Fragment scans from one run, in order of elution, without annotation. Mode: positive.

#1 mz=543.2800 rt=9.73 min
Ion m/z	norm. int.
113.0601	84
114.0634	5
133.0861	56
167.0704	43
168.0738	5
173.0598	100
174.0631	14
175.0756	42
177.1128	11
189.0908	6
201.0915	6
217.0860	20
219.1018	17
543.2794	6

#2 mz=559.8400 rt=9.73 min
Ion m/z	norm. int.
133.0860	22
145.0650	3
167.0703	16
173.0598	100
174.0631	11
175.0755	22
177.1122	6
189.0911	3
201.0910	6
217.0860	21
218.0895	3
219.1016	8
367.2119	4

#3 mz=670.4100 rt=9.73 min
Ion m/z	norm. int.
151.1118	15
169.1224	7
177.0908	8
177.1122	9
179.1067	19
195.1016	18
195.1381	10
197.1173	50
239.1277	98
240.1314	17
241.1433	100
359.0283	10
360.0288	9
361.0260	8

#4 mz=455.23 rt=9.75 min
Ion m/z	norm. int.
105.0339	10
106.0523	2
113.0601	32
133.0861	10
145.0649	4
173.0598	100
174.0631	12
175.0759	7
189.0911	2
217.0860	9
219.1019	2

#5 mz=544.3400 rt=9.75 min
Ion m/z	norm. int.
113.0601	68
114.0638	4
133.0861	44
145.0650	5
167.0704	27
173.0598	100
174.0631	14
175.0757	53
176.0790	6
177.1131	8
189.0910	6
201.0911	10
217.0862	20
219.1017	23

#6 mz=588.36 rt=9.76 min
Ion m/z	norm. int.
133.0861	41
145.0647	6
173.0599	100
174.0632	15
175.0755	67
176.0792	6
177.1125	8
189.0910	7
201.0914	6
217.0861	26
218.0893	5
219.1018	35
239.1276	8
351.1799	7

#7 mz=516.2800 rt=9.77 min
Ion m/z	norm. int.
113.0600	6
133.0860	11
145.0650	3
173.0598	100
174.0631	13
175.0755	34
177.1123	3
189.0908	2
201.0911	7
217.0859	18
218.0888	3
219.1016	11
367.2114	2

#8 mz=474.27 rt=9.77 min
Ion m/z	norm. int.
105.0339	7
113.0601	3
133.0861	9
145.0649	3
173.0598	100
174.0631	18
175.0760	10
217.0859	10
218.0894	2
219.1015	3

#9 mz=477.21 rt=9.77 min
Ion m/z	norm. int.
105.0340	6
106.0523	4
113.0601	21
133.0860	40
167.0704	5
173.0600	3
175.0762	7
176.0793	5
177.1126	8
197.1175	4
239.1275	3
241.1429	3
287.1480	3
477.2094	100

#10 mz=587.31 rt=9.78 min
Ion m/z	norm. int.
133.0860	40
145.0647	4
167.0702	6
173.0598	100
174.0632	14
175.0755	43
177.1126	10
189.0909	8
201.0914	4
217.0859	23
219.1016	22
239.1275	6
351.1820	5
587.3073	16

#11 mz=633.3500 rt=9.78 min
Ion m/z	norm. int.
133.0861	82
173.0599	100
174.0631	16
175.0756	83
176.0790	11
177.1124	19
217.0862	28
219.1017	48
239.1275	19
241.1436	16
263.1637	11
353.1958	23
631.3328	32
633.3492	27

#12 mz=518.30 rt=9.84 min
Ion m/z	norm. int.
113.0600	11
133.0860	24
149.0448	5
167.0555	6
173.0597	100
174.0631	16
175.0755	44
176.0788	6
177.1124	6
217.0859	17
219.1016	14
299.0615	25
300.0621	5
344.9761	7

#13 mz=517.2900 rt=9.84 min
Ion m/z	norm. int.
113.0601	7
133.0860	13
167.0556	4
173.0598	100
174.0632	14
175.0755	37
176.0789	4
177.1122	3
201.0910	3
217.0859	17
218.0893	3
219.1016	12
299.0616	16
344.9760	4

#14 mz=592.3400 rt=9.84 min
Ion m/z	norm. int.
133.0860	100
161.0596	27
167.0703	15
175.0753	14
177.1128	25
205.0859	21
239.0946	32
285.0093	96
286.0098	18
293.1380	29
299.0613	36
353.1955	18
355.0696	48
356.0701	14

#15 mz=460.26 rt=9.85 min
Ion m/z	norm. int.
105.0340	10
113.0600	69
133.0860	89
149.0450	11
167.0554	21
167.0702	12
169.0858	11
177.1125	24
203.1066	13
225.0428	10
249.1120	14
293.1380	27
359.0280	100
443.2271	31

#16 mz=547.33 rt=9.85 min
Ion m/z	norm. int.
133.0860	100
167.0704	11
169.0863	18
173.0598	12
175.0756	59
176.0786	9
177.1128	28
201.0908	35
203.1075	9
219.1017	23
265.1434	8
293.1381	34
311.1494	8
531.2812	15

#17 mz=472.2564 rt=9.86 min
Ion m/z	norm. int.
89.0603	15
105.0338	7
113.0601	4
133.0860	6
145.0650	2
173.0597	100
174.0631	13
175.0756	9
189.0909	5
217.0858	18
218.0893	3
219.1022	3

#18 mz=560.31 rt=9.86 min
Ion m/z	norm. int.
129.0702	3
133.0860	17
145.0647	3
157.0649	4
173.0598	100
174.0631	13
175.0755	38
177.1125	4
189.0912	4
201.0910	52
217.0859	21
218.0892	3
219.1017	13
367.2117	4

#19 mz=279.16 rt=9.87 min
Ion m/z	norm. int.
81.0009	3
90.9482	4
109.0319	4
113.0601	8
118.9428	14
136.9532	15
149.0233	100
150.0266	10
160.9895	40
177.0051	4
179.0001	98
180.0026	6
197.0107	3
277.1413	3

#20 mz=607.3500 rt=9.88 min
Ion m/z	norm. int.
133.0859	60
173.0597	29
174.0631	16
175.0753	100
176.0786	13
177.1123	14
195.1017	10
197.1171	11
201.0910	23
219.1014	40
239.1276	18
353.1943	12
367.2110	12
591.3372	11

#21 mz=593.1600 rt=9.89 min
Ion m/z	norm. int.
133.0860	100
161.0596	15
167.0700	54
177.1127	25
203.1068	11
205.0859	13
225.1116	11
239.0945	27
285.0094	74
286.0096	19
293.1382	24
299.0615	31
355.0697	40
356.0700	12

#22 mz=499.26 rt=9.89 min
Ion m/z	norm. int.
105.0339	18
113.0600	53
114.0632	3
121.0652	2
133.0860	21
145.0648	4
167.0703	3
173.0597	100
174.0631	13
175.0756	18
177.1133	3
189.0909	4
217.0858	13
219.1018	6

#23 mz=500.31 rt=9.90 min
Ion m/z	norm. int.
105.0339	21
113.0601	49
114.0633	3
121.0651	2
133.0860	20
145.0650	4
173.0598	100
174.0630	14
175.0756	23
176.0786	2
177.1126	4
189.0908	4
217.0859	13
219.1014	8

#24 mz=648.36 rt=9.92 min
Ion m/z	norm. int.
145.0647	5
173.0597	100
174.0630	14
175.0754	43
177.1121	5
189.0906	5
201.0909	8
217.0859	27
218.0892	4
219.1015	21
239.1275	7
277.1795	5
351.1801	7
367.2110	14

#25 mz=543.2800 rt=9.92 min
Ion m/z	norm. int.
113.0601	58
114.0632	3
133.0860	33
145.0648	5
167.0704	5
173.0598	100
174.0630	14
175.0755	29
177.1131	6
189.0908	5
199.1691	3
201.0910	9
217.0859	19
219.1015	14

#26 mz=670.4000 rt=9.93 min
Ion m/z	norm. int.
151.1118	15
177.1119	15
179.1066	28
195.1016	24
197.1172	61
209.1531	14
219.1378	13
237.1481	13
239.1275	58
241.1433	100
281.1745	22
327.1799	44
359.0281	15
371.2060	29

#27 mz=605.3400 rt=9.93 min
Ion m/z	norm. int.
133.0860	23
167.0701	5
173.0597	100
174.0631	14
175.0754	54
176.0789	6
177.1124	6
201.0909	19
217.0858	23
219.1016	22
239.1275	5
351.1801	4
367.2113	9
589.3232	5

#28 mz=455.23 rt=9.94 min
Ion m/z	norm. int.
105.0339	25
113.0601	100
114.0633	6
133.0860	37
173.0597	77
174.0629	10
175.0754	35
177.1127	7
179.1064	5
189.0910	9
197.1174	7
217.0859	24
219.1015	13
239.1278	5

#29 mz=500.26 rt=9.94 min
Ion m/z	norm. int.
105.0339	16
113.0601	31
114.0634	2
133.0860	14
145.0647	5
173.0598	100
174.0631	12
175.0757	12
177.1125	2
189.0910	2
217.0859	10
218.0884	2
219.1018	5

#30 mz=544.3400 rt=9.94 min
Ion m/z	norm. int.
113.0601	54
114.0633	4
133.0860	32
145.0649	4
173.0598	100
174.0631	14
175.0755	40
176.0787	4
177.1125	7
189.0909	6
201.0907	9
217.0861	19
218.0893	3
219.1016	19

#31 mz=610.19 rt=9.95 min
Ion m/z	norm. int.
133.0860	100
177.0910	20
177.1123	25
179.1066	22
195.1015	39
197.1171	49
239.0948	44
239.1273	37
241.1434	55
285.0093	84
286.0098	19
299.0614	52
355.0696	100
356.0703	30

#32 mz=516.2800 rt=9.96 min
Ion m/z	norm. int.
133.0860	4
145.0649	3
173.0598	100
174.0631	13
175.0757	8
217.0859	13
219.1015	3

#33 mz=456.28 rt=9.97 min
Ion m/z	norm. int.
105.0339	32
113.0600	100
114.0633	7
133.0860	37
173.0597	54
174.0631	8
175.0754	57
176.0788	7
177.1128	8
179.1069	5
189.0912	5
197.1175	7
217.0858	16
219.1015	19

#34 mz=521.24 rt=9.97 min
Ion m/z	norm. int.
113.0600	25
133.0860	38
149.0449	7
167.0554	12
175.0760	12
176.0789	9
177.1131	8
197.1172	5
211.1479	6
299.0613	36
300.0622	12
301.0590	8
344.9759	9
521.2355	100

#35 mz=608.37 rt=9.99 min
Ion m/z	norm. int.
133.0860	79
175.0755	100
176.0790	16
177.0909	24
177.1122	19
195.1017	49
201.0910	98
202.0942	21
219.1017	40
239.0946	20
239.1272	42
285.0091	27
299.0614	19
355.0697	40

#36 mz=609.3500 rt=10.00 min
Ion m/z	norm. int.
133.0860	100
175.0754	43
177.0908	42
177.1121	22
195.1016	71
197.1172	28
201.0906	40
202.0941	27
239.0948	41
239.1272	63
241.1434	38
285.0092	67
299.0615	39
355.0695	82

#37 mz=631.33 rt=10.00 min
Ion m/z	norm. int.
133.0860	39
145.0652	5
167.0705	7
173.0597	100
174.0631	12
175.0755	37
177.1125	9
189.0909	7
217.0859	23
219.1015	22
239.1277	7
295.1172	5
351.1801	11
631.3337	27

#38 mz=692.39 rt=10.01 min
Ion m/z	norm. int.
173.0598	100
174.0631	14
175.0755	45
177.1122	9
189.0908	7
201.0911	8
217.0860	31
219.1016	23
239.1275	13
249.1847	7
277.1794	13
351.1801	10
367.2114	46
368.2146	8

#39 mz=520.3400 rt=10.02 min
Ion m/z	norm. int.
113.0601	43
133.0860	68
149.0450	10
167.0555	13
173.0598	52
174.0631	38
175.0762	100
176.0793	16
177.1130	15
219.1021	31
299.0614	53
300.0620	19
301.0598	9
344.9762	13

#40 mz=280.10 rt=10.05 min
Ion m/z	norm. int.
90.9481	3
113.0600	6
118.9428	11
136.9532	12
149.0233	100
150.0266	10
160.9895	30
177.0049	3
179.0001	69
180.0024	5
197.0108	3

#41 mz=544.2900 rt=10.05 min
Ion m/z	norm. int.
113.0601	31
133.0860	19
145.0649	5
173.0597	100
174.0631	14
175.0755	25
176.0785	3
177.1127	4
189.0908	5
217.0860	17
218.0894	3
219.1017	10

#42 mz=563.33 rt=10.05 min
Ion m/z	norm. int.
133.0860	56
173.0597	58
174.0632	36
175.0755	100
176.0789	15
177.1127	14
197.1167	7
201.0916	8
217.0859	9
218.0891	10
219.1017	34
239.1270	9
367.2108	11
547.3111	9

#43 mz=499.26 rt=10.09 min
Ion m/z	norm. int.
105.0339	15
113.0600	12
117.0701	3
133.0860	10
145.0648	5
173.0597	100
174.0630	13
175.0757	10
189.0909	10
217.0858	28
218.0893	4
219.1017	4

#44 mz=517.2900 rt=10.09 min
Ion m/z	norm. int.
113.0601	3
133.0860	11
145.0650	3
173.0598	100
174.0631	14
175.0757	19
177.1120	2
189.0911	6
217.0859	36
218.0894	6
219.1021	5
299.0615	5

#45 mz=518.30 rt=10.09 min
Ion m/z	norm. int.
113.0601	7
117.0701	2
133.0860	16
145.0648	3
167.0556	2
173.0598	100
174.0632	17
175.0756	23
177.1127	3
189.0908	7
217.0859	34
218.0891	7
219.1021	8
299.0616	8

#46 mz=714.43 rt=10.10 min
Ion m/z	norm. int.
151.1118	18
177.1120	24
179.1066	34
195.1016	23
197.1173	60
209.1533	38
219.1379	36
237.1483	37
239.1273	50
241.1434	100
281.1745	49
327.1806	79
371.2062	53
415.2326	24

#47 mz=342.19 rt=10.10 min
Ion m/z	norm. int.
89.0603	17
98.9846	73
105.0339	16
113.0600	3
133.0860	12
174.9923	36
175.0753	100
176.0786	13
177.1120	2
219.1015	7
250.9999	7

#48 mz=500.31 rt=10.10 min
Ion m/z	norm. int.
105.0339	19
113.0601	26
117.0701	4
133.0860	16
145.0648	5
173.0598	100
174.0631	14
175.0757	19
177.1129	3
189.0910	12
217.0859	32
218.0893	5
219.1020	7

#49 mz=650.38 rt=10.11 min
Ion m/z	norm. int.
173.0597	100
174.0631	18
175.0754	65
176.0787	8
177.1124	10
197.1169	8
201.0910	51
217.0859	26
219.1015	28
239.1277	11
241.1431	9
277.1792	9
351.1796	11
367.2111	27

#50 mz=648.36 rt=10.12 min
Ion m/z	norm. int.
145.0647	5
173.0598	100
174.0633	11
175.0755	36
177.1123	6
189.0909	5
201.0910	28
217.0860	25
219.1017	16
239.1277	6
277.1796	6
323.1850	4
351.1799	6
367.2114	18

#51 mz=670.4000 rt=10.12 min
Ion m/z	norm. int.
149.0962	22
173.0598	11
177.0908	42
177.1118	13
179.1068	11
195.1017	100
196.1052	13
197.1174	19
239.1276	85
240.1311	14
241.1435	33
255.1386	12
359.0284	12
360.0284	10

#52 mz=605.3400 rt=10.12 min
Ion m/z	norm. int.
133.0860	19
145.0645	4
173.0598	100
174.0632	14
175.0755	42
176.0786	4
177.1120	4
189.0911	3
201.0911	9
217.0859	21
218.0895	4
219.1017	17
239.1277	4
367.2115	11

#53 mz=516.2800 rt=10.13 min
Ion m/z	norm. int.
113.0601	6
133.0861	17
145.0647	3
173.0598	100
174.0631	13
175.0755	30
177.1126	4
189.0910	8
217.0860	43
218.0892	7
219.1021	10
367.2105	3

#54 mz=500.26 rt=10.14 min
Ion m/z	norm. int.
105.0339	28
113.0601	41
114.0635	4
117.0702	4
133.0860	25
145.0648	5
173.0598	100
174.0631	13
175.0756	37
176.0786	4
189.0910	14
217.0859	36
218.0892	5
219.1018	14

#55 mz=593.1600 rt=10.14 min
Ion m/z	norm. int.
133.0860	100
167.0703	13
169.0862	19
173.0597	14
177.1127	24
203.1067	21
239.0947	25
265.1428	14
285.0093	76
286.0096	18
293.1382	42
299.0615	27
355.0694	37
575.3056	13

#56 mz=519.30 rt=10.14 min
Ion m/z	norm. int.
113.0601	34
133.0860	49
167.0556	10
173.0599	28
174.0632	21
175.0756	100
176.0790	13
177.1131	10
217.0858	10
218.0890	10
219.1018	33
299.0615	37
300.0621	10
344.9770	9

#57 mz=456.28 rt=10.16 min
Ion m/z	norm. int.
105.0339	28
113.0601	100
114.0633	8
133.0861	41
173.0598	13
175.0755	56
176.0785	6
176.0938	5
177.1127	9
179.1064	4
197.1173	6
219.1015	16
277.1794	4
367.2117	5

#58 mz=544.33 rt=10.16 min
Ion m/z	norm. int.
113.0601	7
133.0860	5
145.0648	5
173.0598	100
174.0631	14
175.0760	6
189.0910	2
217.0860	12
218.0894	2
219.1019	3

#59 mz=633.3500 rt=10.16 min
Ion m/z	norm. int.
133.0860	44
145.0649	8
173.0598	100
174.0632	18
175.0755	53
176.0788	8
177.1126	10
189.0910	8
201.0910	41
217.0860	25
219.1017	33
239.1273	11
241.1435	9
351.1797	13

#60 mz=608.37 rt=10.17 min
Ion m/z	norm. int.
133.0861	69
173.0598	18
175.0756	100
176.0791	18
177.1127	15
197.1171	13
219.1018	38
239.0946	15
239.1273	14
241.1431	15
285.0098	21
299.0614	16
355.0698	28
591.3389	14

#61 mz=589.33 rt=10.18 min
Ion m/z	norm. int.
133.0860	26
145.0649	6
173.0598	100
174.0631	15
175.0756	35
176.0791	5
177.1131	5
179.1065	3
189.0911	5
217.0860	19
218.0890	4
219.1017	17
239.1276	4
241.1432	3

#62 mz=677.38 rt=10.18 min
Ion m/z	norm. int.
173.0598	100
174.0633	15
175.0756	52
177.1124	16
201.0910	13
217.0861	27
219.1017	37
239.1275	20
241.1437	19
263.1640	11
281.1749	11
351.1803	29
353.1958	26
675.3603	22

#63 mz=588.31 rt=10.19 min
Ion m/z	norm. int.
133.0861	23
145.0648	6
167.0703	2
173.0598	100
174.0631	14
175.0756	26
176.0785	2
177.1126	5
189.0909	5
217.0859	20
218.0892	3
219.1017	14
239.1274	3

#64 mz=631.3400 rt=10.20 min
Ion m/z	norm. int.
133.0861	26
145.0649	6
173.0599	100
174.0633	13
175.0756	26
177.1128	6
189.0910	7
201.0912	12
217.0861	25
218.0893	3
219.1018	17
239.1276	6
289.1434	3
351.1805	8

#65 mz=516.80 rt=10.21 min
Ion m/z	norm. int.
113.0601	23
133.0860	34
173.0598	62
174.0630	9
175.0754	100
176.0789	6
177.1123	8
217.0859	20
219.1018	30
251.0913	7
277.1797	10
299.0614	20
323.1847	6
367.2113	23

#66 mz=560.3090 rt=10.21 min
Ion m/z	norm. int.
89.0603	14
105.0339	6
113.0599	4
133.0861	5
145.0647	2
173.0598	100
174.0631	12
175.0759	5
189.0910	3
217.0860	14
218.0890	2

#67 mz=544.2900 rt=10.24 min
Ion m/z	norm. int.
113.0600	11
117.0703	3
133.0860	9
145.0648	5
173.0597	100
174.0630	14
175.0759	9
189.0910	8
217.0858	27
218.0893	5
219.1021	4

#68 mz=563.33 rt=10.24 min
Ion m/z	norm. int.
133.0861	36
145.0649	5
173.0598	100
174.0632	65
175.0759	64
176.0791	10
177.1131	10
189.0913	5
217.0860	26
218.0893	23
219.1022	27
241.1069	12
367.2110	5
547.3115	6

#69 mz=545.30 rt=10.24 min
Ion m/z	norm. int.
113.0601	17
117.0700	3
133.0861	13
145.0649	6
173.0598	100
174.0631	17
175.0760	13
177.1128	3
189.0911	10
190.0942	2
217.0859	28
218.0894	6
219.1023	7

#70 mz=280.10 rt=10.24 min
Ion m/z	norm. int.
90.9483	3
113.0601	6
116.9637	2
118.9429	16
136.9533	18
149.0234	92
150.0267	9
160.9895	47
161.9921	3
177.0051	4
179.0002	100
180.0025	7
197.0107	4

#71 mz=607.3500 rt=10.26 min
Ion m/z	norm. int.
133.0861	41
173.0598	100
174.0632	64
175.0758	74
176.0789	11
177.1129	10
217.0863	15
218.0892	13
219.1019	33
239.1272	7
241.1068	15
241.1433	7
367.2120	10
591.3381	7

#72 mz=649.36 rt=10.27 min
Ion m/z	norm. int.
145.0648	4
173.0597	100
174.0631	13
175.0755	38
176.0785	4
177.1122	5
189.0914	5
201.0912	6
217.0859	24
218.0891	4
219.1016	16
239.1281	6
351.1792	6
367.2114	13

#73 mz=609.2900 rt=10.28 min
Ion m/z	norm. int.
133.0861	22
173.0599	6
175.0762	9
176.0791	6
177.1128	6
197.1169	6
239.0948	7
239.1273	5
241.1065	14
241.1433	8
285.0096	11
299.0618	7
355.0697	13
609.2880	100

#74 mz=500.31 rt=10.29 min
Ion m/z	norm. int.
105.0339	40
113.0600	100
114.0634	7
133.0860	52
173.0597	24
175.0754	75
176.0785	8
176.0940	4
177.1128	8
197.1171	4
201.0905	6
217.0858	6
219.1015	24
367.2110	9

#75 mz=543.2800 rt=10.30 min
Ion m/z	norm. int.
113.0601	57
133.0861	42
145.0650	5
173.0598	100
174.0632	14
175.0756	29
177.1136	8
189.0911	17
217.0860	46
218.0894	7
219.1019	14
277.1796	5
367.2113	14
368.2139	4

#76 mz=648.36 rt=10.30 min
Ion m/z	norm. int.
145.0648	4
173.0598	100
174.0632	13
175.0755	20
177.1120	3
189.0908	4
217.0860	22
218.0896	4
219.1017	10
239.1279	3
277.1801	2
351.1807	2
367.2115	9

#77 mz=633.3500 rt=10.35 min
Ion m/z	norm. int.
133.0861	21
145.0649	7
173.0599	100
174.0632	16
175.0758	23
176.0790	3
177.1125	6
189.0910	6
217.0861	20
218.0895	4
219.1018	12
239.1274	5
241.1067	6
241.1434	5

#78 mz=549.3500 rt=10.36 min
Ion m/z	norm. int.
133.0860	100
167.0703	10
177.1126	27
203.1068	15
205.0858	19
225.1123	12
249.1118	13
251.0910	20
265.1419	10
277.1802	10
293.1379	36
323.1844	12
367.2115	40
531.2803	21

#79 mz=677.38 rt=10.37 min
Ion m/z	norm. int.
145.0649	8
173.0599	100
174.0632	15
175.0757	37
177.1123	10
189.0910	9
217.0862	24
219.1018	28
239.1275	14
241.1432	12
289.1436	8
295.1177	10
351.1802	20
379.1753	8

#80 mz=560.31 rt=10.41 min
Ion m/z	norm. int.
133.0861	33
173.0599	59
174.0634	8
175.0755	100
177.1124	7
201.0910	9
217.0860	20
219.1017	34
239.1277	6
251.0915	11
277.1796	8
323.1851	6
367.2115	27
545.2955	7

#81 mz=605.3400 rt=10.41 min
Ion m/z	norm. int.
133.0860	15
145.0647	4
173.0598	100
174.0632	13
175.0757	21
176.0789	2
177.1119	3
189.0910	11
217.0860	50
218.0892	7
219.1021	9
239.1283	2
277.1799	2
367.2114	6

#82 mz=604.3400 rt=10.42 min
Ion m/z	norm. int.
133.0860	14
145.0650	4
173.0598	100
174.0631	12
175.0756	20
177.1127	3
189.0911	11
190.0944	2
217.0860	53
218.0891	8
219.1018	9
367.2113	6

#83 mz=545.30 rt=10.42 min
Ion m/z	norm. int.
113.0601	96
114.0637	6
133.0860	73
173.0598	32
175.0756	100
176.0784	12
177.1133	17
217.0860	9
219.1016	40
219.1353	7
239.1277	10
241.1440	7
277.1791	7
367.2105	16

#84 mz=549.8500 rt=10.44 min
Ion m/z	norm. int.
133.0860	100
177.1124	26
203.1069	18
205.0861	17
225.1119	13
249.1122	14
251.0911	19
253.1073	12
265.1438	13
277.1804	13
293.1382	33
323.1857	12
367.2112	42
531.2802	35

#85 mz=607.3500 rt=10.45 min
Ion m/z	norm. int.
133.0860	51
173.0598	32
174.0632	20
175.0756	100
176.0790	13
177.1125	11
197.1176	8
217.0861	16
218.0893	12
219.1019	40
239.1277	11
241.1429	11
367.2112	25
591.3380	11

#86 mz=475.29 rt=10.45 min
Ion m/z	norm. int.
105.0339	28
113.0601	53
133.0860	58
149.0703	11
171.0834	9
175.0754	100
176.0785	13
176.0938	15
177.1129	15
179.1065	7
219.1016	26
225.1121	16
251.0908	7
253.1069	23

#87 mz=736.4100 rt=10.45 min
Ion m/z	norm. int.
173.0598	100
174.0630	12
175.0755	24
177.1121	7
201.0914	9
217.0860	29
219.1016	16
239.1272	10
261.1485	6
277.1797	9
289.1432	6
307.1540	6
351.1800	22
367.2114	30

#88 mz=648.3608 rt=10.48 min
Ion m/z	norm. int.
87.0446	3
89.0603	20
105.0339	9
113.0601	5
133.0860	6
145.0649	4
173.0598	100
174.0631	12
175.0761	6
189.0910	6
217.0859	23
218.0891	3
219.1020	2

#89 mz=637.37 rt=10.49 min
Ion m/z	norm. int.
133.0860	100
175.1117	18
177.1125	29
203.1067	41
241.1429	15
247.1324	15
249.1119	24
265.1431	26
275.1277	18
293.1380	65
294.1414	14
367.2116	31
399.2014	15
619.3326	19

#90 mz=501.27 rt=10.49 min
Ion m/z	norm. int.
105.0339	42
113.0600	100
114.0625	5
133.0860	69
173.0597	10
175.0754	80
176.0785	9
176.0937	18
177.1140	11
189.1271	5
217.1225	6
219.1015	25
220.1044	5
235.1326	6

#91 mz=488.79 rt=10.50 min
Ion m/z	norm. int.
105.0340	10
113.0601	90
133.0860	100
149.0703	16
167.0704	13
171.0831	13
175.0757	10
176.0937	52
177.1144	17
189.1275	13
217.1221	12
225.1119	16
235.1325	13
253.1070	18

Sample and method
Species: Theonella swinhoei
Mass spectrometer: Q Exactive
Preparation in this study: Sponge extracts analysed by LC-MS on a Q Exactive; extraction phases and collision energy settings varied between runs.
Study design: Extracts of Theonella swinhoei (white chemotype) sponges from Israel and Japan were analysed by LC-MS to study production of theonellamide peptides. Runs cover whole sponge, separated cell fractions and different extraction or acquisition settings.
Project: Theonella swinhoei (white chemotype)
